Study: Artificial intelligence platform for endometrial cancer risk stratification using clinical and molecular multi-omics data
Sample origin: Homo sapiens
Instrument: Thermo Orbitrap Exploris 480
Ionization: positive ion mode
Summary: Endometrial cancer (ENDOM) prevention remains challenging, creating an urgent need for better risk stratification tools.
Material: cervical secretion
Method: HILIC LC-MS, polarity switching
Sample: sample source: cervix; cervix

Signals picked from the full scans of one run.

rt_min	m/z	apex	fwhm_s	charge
3.42	123.989	4.6e5	7	-
3.42	357.348	4.3e5	4	-
3.42	806.972	3.9e5	10	-
3.42	745.456	3.6e5	12	2
3.42	130.097	3.4e5	65	-
3.43	537.017	1.2e6	8	3
3.43	543.805	4.5e5	14	-
3.43	492.345	3.9e5	3	-
3.43	674.077	3.1e5	9	-
3.43	316.042	2.7e5	17	-
3.44	533.341	2.9e6	10	2
3.44	480.345	2.0e6	4	-
3.44	557.205	7.5e5	4	-
3.44	797.511	7.0e5	9	-
3.44	263.143	6.8e5	9	-
3.44	759.637	4.6e5	10	-
3.44	535.818	4.1e5	13	-
3.44	753.588	3.6e5	5	-
3.44	688.753	3.3e5	5	-
3.44	703.094	3.2e5	7	3
3.45	796.508	1.5e6	9	2
3.45	731.606	1.2e6	7	1
3.45	729.591	1.0e6	5	1
3.45	180.088	5.7e5	7	-
3.45	490.330	4.8e5	3	-
3.45	751.572	4.6e5	3	-
3.45	767.470	4.1e5	11	-
3.45	350.086	2.6e5	5	-
3.46	368.280	1.1e6	5	-
3.46	488.312	1.0e6	3	-
3.46	666.484	9.3e5	6	1
3.46	548.407	9.1e5	5	-
3.46	524.827	6.1e5	9	2
3.46	559.203	4.5e5	3	-
3.46	664.464	3.0e5	4	-
3.46	798.013	2.6e5	4	-
3.46	540.535	2.5e5	5	-
3.47	78.176	1.4e6	5	-
3.47	711.542	5.8e5	4	-
3.47	546.392	5.1e5	5	-
3.47	532.336	4.1e5	11	-
3.47	682.457	3.8e5	5	-
3.47	783.516	3.7e5	7	-
3.47	717.590	3.6e5	5	-
3.47	465.317	3.6e5	5	-
3.47	579.844	2.9e5	11	-
3.47	807.975	2.5e5	5	-
3.48	723.541	2.4e6	5	1
3.48	551.692	1.4e6	5	3
3.48	689.559	1.3e6	5	1
3.48	739.514	1.2e6	5	1
3.48	810.528	8.0e5	13	-
3.48	592.470	7.3e5	3	-
3.48	268.999	6.4e5	25	-
3.48	78.287	5.8e5	5	-
3.48	717.769	4.8e5	5	-
3.48	80.618	4.4e5	5	-
3.48	1048.648	4.1e5	9	1
3.48	186.995	3.8e5	16	-
3.48	202.969	3.5e5	26	-
3.48	365.205	3.2e5	10	-
3.48	799.487	3.0e5	7	-
3.48	77.952	3.0e5	4	-
3.48	718.103	2.8e5	3	-
3.48	534.392	2.6e5	6	-
3.48	576.282	2.6e5	15	-
3.48	160.901	2.4e5	9	-
3.49	862.625	3.1e6	5	1
3.49	104.992	1.2e6	32	-
3.49	566.427	1.2e6	8	1
3.49	697.525	1.2e6	5	1
3.49	502.498	8.3e5	4	-
3.49	713.499	5.7e5	4	-
3.49	588.410	4.7e5	7	-
3.49	458.296	4.6e5	15	-
3.49	882.591	3.7e5	4	-
3.49	826.500	3.6e5	13	-
3.49	525.195	3.3e5	31	-
3.49	538.519	3.2e5	5	-
3.49	842.596	2.4e5	5	-
3.51	344.280	2.4e6	5	1
3.51	264.269	2.4e6	5	1
3.51	818.521	2.2e6	6	2
3.51	925.519	2.1e6	6	1
3.51	887.563	1.5e6	8	1
3.51	931.527	1.2e6	7	1
3.51	550.386	7.3e5	4	-
3.51	904.591	6.7e5	6	-
3.51	209.096	6.4e5	7	-
3.51	565.818	6.4e5	6	-
3.51	673.528	5.6e5	4	-
3.51	789.485	5.0e5	7	2
3.51	282.279	4.9e5	4	-
3.51	1092.674	3.8e5	5	-
3.51	296.170	3.6e5	7	-
3.51	874.499	2.9e5	9	-
3.51	98.290	2.9e5	4	-
3.52	555.354	3.1e6	13	2
3.52	625.519	2.5e6	5	1
3.52	651.535	2.4e6	5	1
3.52	508.376	1.6e6	6	1
3.52	653.550	1.3e6	6	1
3.52	655.566	1.2e6	6	1
3.52	341.305	1.2e6	12	1
3.52	858.523	9.6e5	7	1
3.52	520.376	7.4e5	5	-
3.52	907.529	7.4e5	9	1
3.52	506.360	7.2e5	5	1
3.52	528.375	7.0e5	6	-
3.52	828.986	5.1e5	9	1
3.52	557.831	4.5e5	15	-
3.52	732.446	4.4e5	5	-
3.52	546.841	4.4e5	11	-
3.52	530.358	4.0e5	3	-
3.52	611.540	4.0e5	4	-
3.52	949.514	3.9e5	10	-
3.52	329.316	3.5e5	3	-
3.52	578.418	2.8e5	4	-
3.52	508.322	2.8e5	9	-
3.52	613.519	2.6e5	3	-
3.52	343.267	2.4e5	3	-
3.53	836.542	1.4e6	7	1
3.53	460.279	1.0e6	4	-
3.53	947.502	8.5e5	6	1
3.53	548.371	8.1e5	4	-
3.53	850.999	5.1e5	11	2
3.53	564.439	2.9e5	3	-
3.53	346.009	2.7e5	26	-
3.54	562.327	2.3e6	4	-
3.54	566.367	1.6e6	7	3
3.54	502.325	1.1e6	7	-
3.54	492.345	7.9e5	5	-
3.54	494.360	7.8e5	5	-
3.54	623.503	7.8e5	5	1
3.54	518.359	3.9e5	4	-
3.54	905.594	3.7e5	6	-
3.54	835.528	3.6e5	12	-
3.54	897.489	3.5e5	5	-
3.54	573.344	2.6e5	7	-
3.55	840.533	1.9e6	7	2
3.55	112.051	1.2e6	15	-
3.55	342.264	9.4e5	6	-
3.55	811.495	3.4e5	7	2
3.55	889.574	3.2e5	7	-
3.55	732.779	2.7e5	5	-
3.55	148.043	2.5e5	4	-
3.56	599.503	2.7e6	6	1
3.56	881.514	7.8e5	6	1
3.56	550.357	6.7e5	6	-
3.56	587.832	6.2e5	11	-
3.56	336.070	5.9e5	8	-
3.56	320.097	5.1e5	8	-
3.56	194.118	3.4e5	9	-
3.56	415.389	2.5e5	3	-
3.57	630.553	2.0e6	7	1
3.57	488.311	1.3e6	5	-
3.57	250.202	1.1e6	9	-
3.57	490.330	8.3e5	5	-
3.57	594.485	5.7e5	5	-
3.57	813.357	5.5e5	5	-
3.57	510.356	5.1e5	13	-
3.57	923.503	3.1e5	7	-
3.57	444.368	2.9e5	3	-
3.57	340.248	2.9e5	7	-
3.57	598.297	2.8e5	7	-
3.57	747.121	2.8e5	5	3
3.57	861.544	2.7e5	11	-
3.57	161.018	2.6e5	3	-
3.57	273.074	2.6e5	5	-
3.57	493.348	2.6e5	3	-
3.58	542.322	3.1e6	4	-
3.58	264.108	2.8e6	9	1
3.58	812.542	2.2e6	11	1
3.58	286.090	2.0e6	9	1
3.58	558.295	1.9e6	4	1
3.58	581.043	1.7e6	12	3
3.58	257.100	1.4e6	7	-
3.58	302.064	1.2e6	9	1
3.58	230.115	7.1e5	6	-
3.58	883.529	7.1e5	7	-
3.58	190.144	6.0e5	9	-
3.58	510.293	5.7e5	4	-
3.58	128.143	5.6e5	20	-
3.58	548.464	5.2e5	4	-
3.58	568.853	5.2e5	15	-
3.58	504.285	4.5e5	5	-
3.58	901.521	4.4e5	11	1
3.58	719.570	4.3e5	9	-
3.58	246.243	4.1e5	8	-
3.58	222.116	4.0e5	5	-
3.58	618.485	3.8e5	3	-
3.58	561.685	3.7e5	5	-
3.58	152.057	3.5e5	5	-
3.58	361.274	3.4e5	9	-
3.58	811.530	3.1e5	4	-
3.58	526.267	3.0e5	4	-
3.58	588.019	2.8e5	3	-
3.58	294.316	2.8e5	3	-
3.58	246.089	2.6e5	7	-
3.58	445.269	2.4e5	3	-
